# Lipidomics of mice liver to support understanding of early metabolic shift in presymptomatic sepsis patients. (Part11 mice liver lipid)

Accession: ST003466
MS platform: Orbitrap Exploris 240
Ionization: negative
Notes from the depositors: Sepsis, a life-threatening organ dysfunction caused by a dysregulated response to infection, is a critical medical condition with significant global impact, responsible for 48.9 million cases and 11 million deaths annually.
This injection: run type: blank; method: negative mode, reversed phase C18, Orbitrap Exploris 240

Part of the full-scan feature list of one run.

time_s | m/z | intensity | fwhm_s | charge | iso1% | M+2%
1244 | 410.162 | 2.9e4 | 5 | - | - | -
1244 | 510.843 | 2.6e4 | 5 | - | - | -
1244 | 340.203 | 2.6e4 | 6 | - | - | -
1244 | 410.956 | 5.6e4 | 40 | - | - | -
1244 | 554.890 | 4.1e4 | 15 | - | - | -
1244 | 463.896 | 4.1e4 | 10 | - | - | -
1244 | 620.845 | 4.0e4 | 9 | - | - | -
1244 | 286.921 | 2.9e4 | 6 | - | - | -
1245 | 502.138 | 4.4e4 | 32 | - | - | -
1245 | 515.904 | 4.1e4 | 3 | - | - | -
1246 | 506.861 | 3.8e4 | 11 | - | - | -
1246 | 512.927 | 5.4e4 | 69 | - | - | -
1246 | 274.982 | 4.2e4 | 36 | - | - | -
1246 | 232.932 | 4.1e4 | 5 | - | - | -
1246 | 504.884 | 4.1e4 | 5 | - | - | -
1246 | 447.918 | 3.2e4 | 3 | - | - | -
1247 | 996.822 | 5.3e4 | 27 | - | - | -
1247 | 305.216 | 4.9e4 | 12 | - | - | -
1247 | 203.941 | 4.5e4 | 22 | - | - | -
1247 | 792.786 | 4.1e4 | 13 | - | - | -
1247 | 512.166 | 4.1e4 | 12 | - | - | -
1247 | 838.852 | 3.8e4 | 11 | - | - | -
1247 | 282.941 | 3.4e4 | 11 | - | - | -
1247 | 400.925 | 3.3e4 | 7 | - | - | -
1247 | 385.880 | 3.0e4 | 9 | - | - | -
1248 | 368.907 | 5.8e4 | 28 | - | - | -
1248 | 489.214 | 4.5e4 | 6 | - | - | -
1248 | 375.909 | 3.3e4 | 12 | - | - | -
1248 | 322.904 | 3.1e4 | 4 | - | - | -
1248 | 546.932 | 4.5e4 | 23 | - | - | -
1248 | 869.806 | 4.5e4 | 7 | - | - | -
1248 | 898.749 | 4.2e4 | 7 | - | - | -
1248 | 622.878 | 3.7e4 | 6 | - | - | -
1249 | 654.798 | 5.0e4 | 30 | - | - | -
1249 | 390.880 | 4.9e4 | 39 | - | - | -
1249 | 814.782 | 4.3e4 | 8 | - | - | -
1249 | 327.921 | 4.3e4 | 10 | - | - | -
1249 | 830.818 | 2.7e4 | 6 | - | - | -
1250 | 587.827 | 5.7e4 | 19 | - | - | -
1250 | 206.942 | 5.2e4 | 16 | - | - | -
1250 | 1054.782 | 5.1e4 | 7 | - | - | -
1250 | 449.855 | 4.4e4 | 19 | - | - | -
1250 | 597.134 | 4.1e4 | 7 | - | - | -
1250 | 835.784 | 3.8e4 | 5 | - | - | -
1250 | 557.202 | 3.0e4 | 7 | - | - | -
1250 | 236.930 | 2.7e4 | 7 | - | - | -
1250 | 692.848 | 5.2e4 | 14 | - | - | -
1250 | 370.886 | 3.5e4 | 4 | - | - | -
1250 | 778.811 | 2.7e4 | 6 | - | - | -
1251 | 710.761 | 4.6e4 | 10 | - | - | -
1251 | 318.952 | 4.1e4 | 18 | - | - | -
1252 | 870.804 | 3.8e4 | 10 | - | - | -
1252 | 709.836 | 3.5e4 | 6 | - | - | -
1252 | 614.920 | 3.1e4 | 7 | - | - | -
1252 | 543.162 | 2.7e4 | 7 | - | - | -
1252 | 451.852 | 2.7e4 | 5 | - | - | -
1253 | 588.827 | 4.4e4 | 8 | - | - | -
1253 | 746.793 | 4.2e4 | 7 | - | - | -
1254 | 232.915 | 4.2e4 | 29 | - | - | -
1254 | 271.921 | 3.6e4 | 9 | - | - | -
1254 | 589.841 | 3.3e4 | 9 | - | - | -
1254 | 593.122 | 3.7e4 | 6 | - | - | -
1255 | 452.883 | 5.5e4 | 5 | - | - | -
1255 | 830.760 | 5.5e4 | 5 | - | - | -
1255 | 355.158 | 5.1e4 | 9 | - | - | -
1256 | 443.897 | 4.6e4 | 16 | - | - | -
1256 | 391.004 | 4.4e4 | 35 | - | - | -
1256 | 614.831 | 3.9e4 | 5 | - | - | -
1257 | 611.861 | 5.1e4 | 8 | - | - | -
1257 | 791.790 | 4.7e4 | 24 | - | - | -
1257 | 764.770 | 4.6e4 | 11 | - | - | -
1257 | 200.940 | 3.6e4 | 11 | - | - | -
1259 | 485.887 | 5.4e4 | 125 | - | - | -
1261 | 1180.724 | 5.9e4 | 10 | - | - | -
1262 | 233.930 | 4.8e4 | 17 | - | - | -
1263 | 804.768 | 5.7e4 | 5 | - | - | -
1263 | 584.825 | 5.1e4 | 4 | - | - | -
1263 | 222.028 | 4.2e4 | 5 | - | - | -
1264 | 660.823 | 5.8e4 | 4 | - | - | -
1264 | 720.797 | 3.9e4 | 5 | - | - | -
1265 | 986.730 | 4.5e4 | 5 | - | - | -
1265 | 698.800 | 3.8e4 | 7 | - | - | -
1265 | 714.787 | 5.5e4 | 6 | - | - | -
1265 | 396.849 | 5.2e4 | 8 | - | - | -
1265 | 373.863 | 4.9e4 | 11 | - | - | -
1265 | 850.759 | 4.7e4 | 7 | - | - | -
1265 | 532.824 | 4.6e4 | 5 | - | - | -
1265 | 680.882 | 4.4e4 | 5 | - | - | -
1265 | 636.827 | 4.1e4 | 5 | - | - | -
1265 | 697.863 | 4.1e4 | 5 | - | - | -
1265 | 284.925 | 4.1e4 | 11 | - | - | -
1265 | 200.940 | 4.0e4 | 11 | - | - | -
1266 | 206.942 | 5.7e4 | 11 | - | - | -
1266 | 798.756 | 4.2e4 | 6 | - | - | -
1266 | 698.860 | 4.0e4 | 5 | - | - | -
1266 | 494.897 | 3.6e4 | 8 | - | - | -
1267 | 328.861 | 5.0e4 | 12 | - | - | -
1267 | 328.904 | 4.5e4 | 7 | - | - | -
1267 | 203.941 | 4.4e4 | 9 | - | - | -
1267 | 497.864 | 3.5e4 | 14 | - | - | -
